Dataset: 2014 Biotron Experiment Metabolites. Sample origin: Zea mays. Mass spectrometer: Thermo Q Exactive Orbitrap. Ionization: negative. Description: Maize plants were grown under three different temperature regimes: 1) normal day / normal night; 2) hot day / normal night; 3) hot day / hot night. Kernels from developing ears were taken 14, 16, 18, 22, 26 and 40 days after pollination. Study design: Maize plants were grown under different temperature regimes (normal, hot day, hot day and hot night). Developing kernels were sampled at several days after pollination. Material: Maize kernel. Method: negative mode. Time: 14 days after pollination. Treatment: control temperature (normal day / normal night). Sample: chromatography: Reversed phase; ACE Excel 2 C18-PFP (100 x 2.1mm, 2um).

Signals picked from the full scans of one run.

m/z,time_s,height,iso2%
440.882,42,3.3e6,43
244.937,42,1.6e6,6
524.842,42,9.9e5,53
394.889,42,9.5e5,24
243.940,42,9.2e5,9
310.927,42,8.3e5,22
608.805,42,7.0e5,53
326.901,42,5.1e6,26
410.863,42,4.0e6,35
494.823,42,8.4e5,38
578.785,42,5.6e5,46
248.896,42,6.6e5,23
338.989,42,6.0e5,-
332.858,42,5.2e5,-
96.960,43,5.3e6,-
180.921,43,2.8e6,-
386.800,43,8.4e5,-
470.761,43,5.1e5,-
296.882,43,5.5e6,22
380.843,43,3.0e6,26
302.839,43,2.1e6,-
464.805,43,1.4e6,37
548.767,43,9.7e5,44
280.908,43,7.4e5,-
364.870,43,4.9e5,22
212.921,43,2.7e6,14
342.983,44,2.2e6,-
426.945,44,8.9e5,14
128.960,44,3.9e7,7
180.931,44,1.1e7,7
264.892,44,2.3e6,13
348.853,44,1.6e6,25
386.809,44,1.5e6,-
302.848,44,1.5e6,22
470.772,44,9.7e5,38
316.864,44,9.0e5,-
400.825,44,6.0e5,-
554.732,44,5.7e5,-
164.957,44,5.4e5,-
286.853,45,5.8e5,-
118.931,45,2.6e6,-
120.928,45,8.1e5,-
104.035,45,1.0e7,-
187.996,45,4.4e6,7
215.007,45,9.5e5,-
337.908,45,5.6e5,-
238.024,45,5.3e5,-
253.947,45,1.6e6,16
173.104,45,1.2e6,-
222.941,45,6.1e5,-
239.968,45,6.0e5,-
154.062,46,7.8e6,-
71.013,46,1.0e6,-
215.991,46,8.0e5,-
305.918,46,6.9e5,-
202.012,46,5.4e5,-
284.099,46,8.0e6,-
286.114,46,4.3e6,-
88.987,46,3.1e6,-
267.963,46,1.2e6,-
170.902,46,9.9e5,-
74.024,46,6.5e5,-
303.024,46,6.3e5,-
241.093,46,5.4e5,-
113.035,46,5.2e5,-
131.046,46,1.1e7,-
127.051,46,1.6e6,-
356.999,46,9.5e5,-
176.936,46,7.7e5,-
78.958,46,5.4e5,-
311.110,47,1.9e6,-
229.023,47,1.7e6,-
313.125,47,1.1e6,-
280.994,47,9.8e5,-
142.975,47,5.2e5,-
162.041,47,5.1e5,-
145.062,47,7.7e7,1
118.051,47,1.9e7,-
325.125,47,1.9e7,-
327.141,47,1.1e7,-
300.130,47,5.8e6,-
88.040,47,2.1e6,-
114.020,47,1.3e6,-
314.109,47,1.3e6,-
243.039,47,1.0e6,-
132.030,47,2.3e8,1
181.071,47,1.1e8,1
217.048,47,7.6e7,33
227.077,47,2.3e7,2
259.022,47,2.2e7,2
96.969,47,1.3e7,-
279.048,47,1.1e7,2
298.114,47,9.0e6,-
228.064,47,3.3e6,-
96.960,47,2.9e6,-
115.004,47,2.4e6,-
229.012,47,2.3e6,-
191.019,47,1.8e6,-
232.902,47,1.8e6,-
312.093,47,1.7e6,-
110.985,47,1.6e6,-
280.035,47,1.2e6,-
394.955,47,1.2e6,-
168.043,47,1.2e6,-
133.027,47,8.5e5,-
147.030,47,7.7e5,-
289.033,47,6.8e5,-
219.034,47,6.2e5,-
441.101,47,6.0e5,-
307.115,47,6.0e5,-
215.033,48,9.6e7,32
225.061,48,5.7e7,2
195.051,48,4.2e7,1
277.032,48,1.7e7,2
119.035,48,1.2e7,-
171.006,48,4.8e6,-
245.043,48,3.2e6,-
371.135,48,2.7e6,-
186.052,48,1.6e6,-
319.115,48,1.3e6,-
293.064,48,8.0e5,-
239.077,48,5.2e5,-
184.986,48,1.7e7,2
87.008,48,2.8e6,-
291.048,48,2.0e6,-
300.049,48,8.6e5,-
85.029,48,6.8e5,-
370.140,48,6.8e5,-
275.017,48,5.9e5,-
78.958,48,5.4e5,-
179.056,48,1.5e8,1
89.024,48,2.6e7,1
223.046,48,1.4e7,-
143.035,48,1.1e7,-
369.121,48,6.6e6,3
328.125,48,5.3e6,2
71.013,48,4.5e6,-
193.035,48,3.1e6,-
269.051,48,2.4e6,-
368.124,48,2.0e6,-
209.030,48,1.8e6,-
177.040,48,1.5e6,-
271.067,48,1.5e6,-
159.030,48,7.4e5,-
317.039,48,7.2e5,-
151.061,48,7.2e5,-
319.934,48,6.4e5,-
197.066,48,5.9e5,-
178.048,48,5.7e5,-
417.911,48,5.5e5,-
95.013,48,5.1e5,-
146.046,49,5.1e8,1
161.046,49,3.2e7,1
128.035,49,1.4e7,-
113.024,49,1.1e7,-
131.035,49,5.0e6,-
237.062,49,4.9e6,-
102.056,49,4.2e6,-
149.045,49,3.9e6,-
244.023,49,3.2e6,-
281.978,49,2.6e6,-
147.043,49,2.0e6,-
129.019,49,1.2e6,-
369.010,49,1.1e6,-
125.024,49,1.0e6,-
355.105,49,1.0e6,-
383.100,49,6.8e5,-
466.988,49,5.6e5,-
165.040,49,4.2e7,1
326.109,49,1.2e7,2
101.024,49,1.2e7,-
88.988,49,8.2e6,-
367.105,49,7.2e6,-
331.055,49,3.6e6,-
230.007,49,1.9e6,-
366.108,49,1.9e6,-
353.089,49,1.5e6,-
242.052,49,8.3e5,-
444.031,49,6.3e5,-
385.116,49,5.0e5,-
444.136,49,1.0e6,-
571.129,49,6.5e5,-
214.033,49,5.9e5,-
207.051,50,9.5e6,-
458.151,50,9.1e6,4
409.074,50,4.7e6,-
347.075,50,4.1e6,32
496.107,50,7.5e5,-
457.167,50,7.0e5,-
490.177,50,6.1e5,-
323.079,50,5.8e5,-
117.019,50,5.1e5,-
493.038,50,4.9e5,-
357.103,50,1.5e7,4
311.098,50,3.2e6,-
401.094,50,1.0e6,-
211.001,50,6.7e5,-
166.975,50,6.8e6,-
174.088,50,2.3e6,-
78.958,50,9.1e5,-
135.030,50,3.5e7,1
112.985,50,2.2e6,-
315.093,50,1.5e6,-
441.065,50,1.1e6,-
389.131,50,5.2e5,-
284.099,51,3.8e6,-
104.035,51,3.5e6,-
286.114,51,9.6e5,-
194.103,51,6.6e5,-
132.067,51,6.6e5,-
299.118,51,6.3e5,-
213.017,51,6.0e5,-
329.108,51,7.4e5,-
526.118,51,7.0e5,-
488.162,51,1.8e7,-
431.104,51,5.3e6,-
487.178,51,3.4e6,-
565.047,51,2.9e6,6
477.145,51,2.6e6,-
385.099,51,1.7e6,-
446.151,51,1.5e6,-
535.037,51,8.6e5,-
516.205,51,6.3e5,-
579.178,51,6.0e5,-
402.009,51,5.6e5,-
509.090,52,1.1e6,-
417.125,52,9.0e5,-
507.156,52,8.6e5,-
415.110,52,5.9e5,-
402.994,52,4.0e6,-
221.030,52,3.2e6,-
624.137,52,2.5e6,-
635.649,52,6.5e5,-
966.250,52,5.6e5,-
609.132,52,5.5e5,-
543.109,52,5.4e5,-
447.136,52,1.2e7,5
533.173,52,1.0e7,6
191.056,52,5.7e6,-
729.229,52,5.7e6,10
521.171,52,5.7e6,6
209.066,52,4.0e6,-
207.014,52,2.9e6,-
551.183,52,2.1e6,5
609.189,52,1.8e6,7
795.194,52,1.6e6,-
725.681,52,8.2e5,-
806.708,52,6.3e5,-
664.161,52,6.3e5,-
885.226,52,5.7e5,-
387.114,53,3.2e8,3
341.109,53,7.9e7,3
683.225,53,2.6e7,7
426.022,53,1.6e6,-
519.151,53,1.5e6,-
714.169,53,1.4e6,-
491.161,53,1.3e6,-
274.105,53,5.6e5,-
588.073,53,5.5e5,-
377.086,53,2.7e7,33
439.086,53,2.2e7,4
549.166,53,1.3e6,-
513.122,53,6.4e5,-
386.911,53,5.1e5,-
732.208,53,6.0e5,-
719.201,54,1.9e6,37
781.201,54,1.8e6,-
445.120,54,1.2e6,-
404.104,54,6.5e5,-
474.147,54,5.0e6,5
461.151,54,1.5e6,-
527.101,54,1.0e6,-
813.194,54,7.9e5,17
236.023,54,6.0e5,-
471.075,54,6.1e6,8
767.186,54,5.5e5,-
89.024,55,6.6e6,-
665.146,55,5.1e6,-
523.047,55,7.1e5,-
526.118,55,5.2e5,-
91.003,55,5.4e6,-
105.019,55,2.3e6,-
128.960,55,9.2e5,-
461.048,55,5.0e5,-
323.028,55,9.6e6,2
285.082,55,8.9e5,-
298.114,55,5.1e5,-
455.101,56,2.4e6,-
267.072,56,2.0e6,-
269.088,56,6.4e5,-
87.008,56,3.4e6,-
429.124,56,3.0e6,4
112.985,56,2.0e6,-
217.048,56,2.0e6,32
145.062,56,1.7e6,-
195.033,56,1.4e6,-
189.004,56,5.5e5,-
215.033,56,4.9e6,31
96.960,56,1.0e6,-
277.032,56,9.7e5,-
486.145,56,6.8e5,-
144.030,56,6.4e5,-
171.006,57,5.6e5,-
163.061,57,5.3e5,-
96.969,57,3.6e6,-
602.142,57,7.6e5,-
782.205,58,5.9e5,-
601.137,58,3.6e6,-
71.013,59,1.3e6,-
304.992,60,1.2e6,5
133.014,61,3.9e8,1
115.003,61,1.9e7,1
275.022,61,5.3e6,3
475.130,61,2.8e7,4
274.025,61,1.4e6,-
113.024,62,1.3e6,-
839.229,62,7.7e5,-
497.112,62,7.3e5,-
191.019,62,2.1e7,1
88.988,63,9.0e5,-
173.009,63,8.9e5,-
96.960,63,7.9e5,-
132.973,65,9.0e5,-
517.141,65,1.9e6,-
75.008,65,5.3e5,-
88.988,66,1.3e6,-
309.046,66,4.5e6,-
133.173,66,5.8e5,-
133.031,67,1.3e6,-
201.002,68,1.2e6,-
439.075,68,1.3e6,-
133.055,68,7.5e5,-
289.017,69,7.5e6,-
431.104,70,2.0e6,-
112.999,70,6.1e5,-
75.008,71,5.1e5,-
426.022,72,2.4e6,3
310.049,72,5.7e5,-
347.023,72,5.0e5,-
96.969,72,6.9e5,-
96.960,73,7.7e5,-
588.074,73,1.0e6,5
455.101,74,8.8e5,5
96.960,76,8.0e5,-
244.991,76,7.5e5,-
331.028,77,1.8e6,-
175.024,78,3.4e7,1
89.024,78,4.2e6,-
265.020,78,5.8e5,-
243.012,78,8.2e5,-
499.060,79,9.0e5,7
457.051,80,8.4e5,4
323.028,80,1.4e7,2
479.032,80,6.4e5,-
96.969,81,7.4e5,-
391.016,81,6.8e5,-
145.014,82,1.2e6,-
88.988,83,6.5e6,-
519.157,84,7.9e5,-
222.983,86,6.7e5,-
112.999,88,6.5e5,-
96.960,88,6.5e5,-
148.044,90,7.1e5,-
91.003,93,5.6e6,-
88.988,97,6.1e6,-
91.003,97,5.4e6,-
133.051,98,1.8e6,1
96.960,99,5.4e5,-
306.076,100,1.1e7,-
328.058,101,2.2e6,-
396.045,101,5.1e5,-
91.003,101,5.7e6,-
307.080,102,1.2e6,-
160.062,102,7.3e5,-
91.003,104,5.7e6,-
88.988,104,6.5e6,-
190.928,106,5.9e5,-
180.973,106,7.3e5,-
346.055,108,7.3e6,2
414.043,108,1.3e6,-
200.965,108,7.9e5,-
174.956,108,2.1e6,-
242.943,108,4.9e5,-
128.035,108,1.9e6,-
177.040,110,7.5e5,-
538.083,112,7.9e5,5
91.003,113,6.3e6,-
302.996,113,1.0e6,-
191.013,114,1.0e6,-
191.049,115,5.2e5,-
91.003,116,6.1e6,-
87.008,117,1.1e6,-
87.008,118,1.1e6,-
87.008,120,1.1e6,-
111.009,121,4.6e6,-
619.037,121,9.9e5,-
191.019,121,1.7e8,1
427.010,121,1.4e6,-
405.027,122,9.0e6,4
259.007,122,2.2e6,-
